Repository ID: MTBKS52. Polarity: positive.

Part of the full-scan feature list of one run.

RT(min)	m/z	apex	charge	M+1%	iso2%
15.90	579.559	2.7e1	-	-	-
15.90	649.644	2.4e1	-	-	-
15.90	546.501	2.3e1	-	-	-
15.90	339.349	2.2e1	-	-	-
15.90	613.534	1.4e1	-	-	-
15.90	337.277	9.1e0	-	-	-
15.90	715.720	6.1e0	-	-	-
15.91	568.592	4.0e1	-	-	-
15.91	580.579	3.9e1	1	59	-
15.91	582.589	3.5e1	-	-	-
15.91	596.616	3.3e1	-	-	-
15.91	595.606	2.9e1	-	-	-
15.91	413.274	2.2e1	-	-	-
15.91	678.711	1.7e1	-	-	-
15.91	520.480	1.5e1	-	-	-
15.91	355.298	1.2e1	-	-	-
15.91	140.963	1.1e1	-	-	-
15.91	536.519	2.7e1	-	-	-
15.91	670.641	1.4e1	-	-	-
15.91	716.197	1.1e1	-	-	-
15.91	716.716	1.1e1	-	-	-
15.92	590.571	3.9e1	-	-	-
15.92	284.914	2.4e1	-	-	-
15.92	102.130	2.2e1	-	-	-
15.92	617.587	2.0e1	-	-	-
15.92	640.637	2.0e1	-	-	-
15.92	647.615	1.7e1	-	-	-
15.92	137.967	1.2e1	-	-	-
15.92	114.018	9.1e0	-	-	-
15.93	603.551	2.0e1	-	-	-
15.93	688.658	1.5e1	-	-	-
15.93	639.643	1.5e1	-	-	-
15.93	751.555	8.1e0	-	-	-
15.94	606.591	4.3e1	-	-	-
15.94	369.351	1.0e1	-	-	-
15.95	604.597	3.8e1	-	-	-
15.95	650.642	2.8e1	1	60	-
15.95	512.530	2.1e1	-	-	-
15.95	654.630	2.0e1	-	-	-
15.95	101.010	1.6e1	-	-	-
15.95	487.354	1.0e1	-	-	-
15.95	157.083	1.0e1	-	-	-
15.96	646.628	2.6e1	-	-	-
15.96	595.613	2.2e1	-	-	-
15.96	692.718	1.8e1	-	-	-
15.96	149.030	1.2e1	-	-	-
15.96	928.267	1.2e1	-	-	-
15.97	715.202	1.7e1	-	-	-
15.97	521.480	1.6e1	-	-	-
15.97	149.024	1.5e1	-	-	-
15.97	643.623	1.2e1	-	-	-
15.97	145.958	3.4e1	-	-	-
15.97	540.555	3.0e1	-	-	-
15.97	664.686	2.3e1	-	-	-
15.97	577.546	2.2e1	-	-	-
15.97	628.582	1.6e1	-	-	-
15.97	136.024	1.3e1	-	-	-
15.97	105.957	1.1e1	-	-	-
15.97	506.465	1.0e1	-	-	-
15.98	580.589	4.9e1	-	-	-
15.98	552.556	4.1e1	-	-	-
15.98	536.524	2.9e1	-	-	-
15.98	101.512	1.5e1	-	-	-
15.98	611.656	1.4e1	-	-	-
15.98	554.458	1.3e1	-	-	-
15.99	562.546	2.9e1	-	-	-
16.00	576.553	3.6e1	-	-	-
16.00	616.589	3.5e1	-	-	-
16.00	676.667	2.8e1	-	-	-
16.00	565.557	2.8e1	-	-	-
16.00	560.526	2.4e1	-	-	-
16.00	652.666	2.3e1	-	-	-
16.00	589.557	2.2e1	-	-	-
16.00	633.625	2.1e1	-	-	-
16.00	541.560	1.7e1	-	-	-
16.00	688.658	1.5e1	-	-	-
16.00	114.018	9.1e0	-	-	-
16.01	349.278	2.7e1	-	-	-
16.01	700.686	1.6e1	-	-	-
16.02	143.963	5.0e1	-	-	-
16.02	594.604	4.9e1	-	-	-
16.02	141.985	4.2e1	-	-	-
16.02	524.517	3.1e1	-	-	-
16.02	146.981	3.0e1	-	-	-
16.02	103.958	2.4e1	-	-	-
16.02	712.664	9.1e0	-	-	-
16.02	592.579	4.9e1	-	-	-
16.02	588.555	3.1e1	-	-	-
16.02	563.535	2.5e1	-	-	-
16.02	607.604	2.5e1	-	-	-
16.02	145.961	2.1e1	-	-	-
16.02	623.622	1.7e1	-	-	-
16.02	558.517	1.5e1	-	-	-
16.02	509.488	1.4e1	-	-	-
16.03	200.169	4.8e1	-	-	-
16.03	658.614	2.4e1	-	-	-
16.03	598.616	1.6e1	-	-	-
16.03	256.151	1.5e1	-	-	-
16.04	140.999	2.8e1	-	-	-
16.04	630.603	2.4e1	-	-	-
16.04	569.585	2.3e1	-	-	-
16.04	506.477	1.6e1	-	-	-
16.05	649.650	2.0e1	-	-	-
16.05	601.548	1.5e1	-	-	-
16.05	170.103	1.3e1	-	-	-
16.06	245.886	2.4e1	-	-	-
16.06	635.629	2.4e1	-	-	-
16.06	549.516	1.5e1	-	-	-
16.07	143.960	5.0e1	-	-	-
16.07	632.616	3.7e1	-	-	-
16.07	624.645	3.4e1	-	-	-
16.07	636.643	3.3e1	-	-	-
16.07	602.582	3.1e1	-	-	-
16.07	616.595	2.6e1	-	-	-
16.07	638.656	2.2e1	-	-	-
16.08	618.599	3.8e1	-	-	-
16.08	565.545	2.4e1	-	-	-
16.08	631.606	2.0e1	-	-	-
16.08	680.698	1.1e1	-	-	-
16.08	744.752	8.1e0	-	-	-
16.08	579.572	2.4e1	-	-	-
16.08	591.566	2.2e1	-	-	-
16.08	526.430	1.4e1	-	-	-
16.08	516.449	1.1e1	-	-	-
16.08	450.399	7.1e0	-	-	-
16.09	580.581	4.4e1	-	-	-
16.09	646.630	3.8e1	-	-	-
16.09	567.569	3.1e1	-	-	-
16.09	171.149	1.0e1	-	-	-
16.10	551.532	2.4e1	-	-	-
16.10	467.418	7.2e0	-	-	-
16.11	698.658	1.1e1	-	-	-
16.11	682.629	1.1e1	-	-	-
16.12	606.602	4.4e1	-	-	-
16.12	618.596	3.5e1	-	-	-
16.12	146.983	3.1e1	-	-	-
16.12	664.673	2.6e1	-	-	-
16.12	581.598	2.5e1	-	-	-
16.12	468.440	1.3e1	-	-	-
16.12	470.476	1.2e1	-	-	-
16.12	492.443	1.1e1	-	-	-
16.12	301.166	8.1e0	-	-	-
16.12	720.747	8.1e0	-	-	-
16.13	562.535	3.1e1	-	-	-
16.13	103.961	2.1e1	-	-	-
16.13	570.580	1.8e1	-	-	-
16.13	603.567	1.7e1	-	-	-
16.13	554.572	3.8e1	-	-	-
16.13	182.970	3.3e1	-	-	-
16.13	672.638	2.4e1	-	-	-
16.13	520.490	1.7e1	-	-	-
16.13	136.023	1.1e1	-	-	-
16.13	718.727	1.1e1	-	-	-
16.13	641.626	1.1e1	-	-	-
16.14	577.536	2.4e1	-	-	-
16.14	523.494	1.6e1	-	-	-
16.14	927.250	1.2e1	-	-	-
16.14	625.661	1.1e1	-	-	-
16.14	105.957	1.0e1	-	-	-
16.14	241.897	1.0e1	-	-	-
16.15	566.577	4.6e1	-	-	-
16.15	524.518	3.3e1	-	-	-
16.15	339.355	2.1e1	-	-	-
16.15	702.688	1.8e1	-	-	-
16.15	575.518	1.7e1	-	-	-
16.15	597.495	1.2e1	-	-	-
16.15	556.486	7.1e0	-	-	-
16.16	301.297	3.6e1	-	-	-
16.16	540.551	2.7e1	-	-	-
16.16	406.326	2.4e1	-	-	-
16.16	512.518	2.3e1	-	-	-
16.16	671.659	2.1e1	-	-	-
16.16	682.664	1.0e1	-	-	-
16.16	494.821	7.1e0	-	-	-
16.17	552.554	4.2e1	-	-	-
16.17	602.568	3.0e1	-	-	-
16.17	607.597	2.9e1	-	-	-
16.17	593.580	2.4e1	-	-	-
16.17	186.988	1.9e1	-	-	-
16.17	145.953	1.7e1	-	-	-
16.17	453.790	1.2e1	-	-	-
16.17	716.722	1.0e1	-	-	-
16.18	610.623	3.2e1	-	-	-
16.18	228.200	3.0e1	-	-	-
16.18	561.515	2.1e1	-	-	-
16.18	510.495	2.1e1	-	-	-
16.18	678.690	1.9e1	-	-	-
16.18	542.579	1.3e1	-	-	-
16.18	519.451	7.1e0	-	-	-
16.19	632.601	3.4e1	-	-	-
16.19	647.627	1.7e1	-	-	-
16.19	555.557	1.5e1	-	-	-
16.19	391.282	1.5e1	-	-	-
16.19	112.085	1.3e1	-	-	-
16.19	568.582	3.4e1	-	-	-
16.19	684.657	1.6e1	-	-	-
16.20	608.610	4.7e1	-	-	-
16.20	536.524	3.1e1	-	-	-
16.20	662.665	2.6e1	-	-	-
16.20	605.572	2.4e1	-	-	-
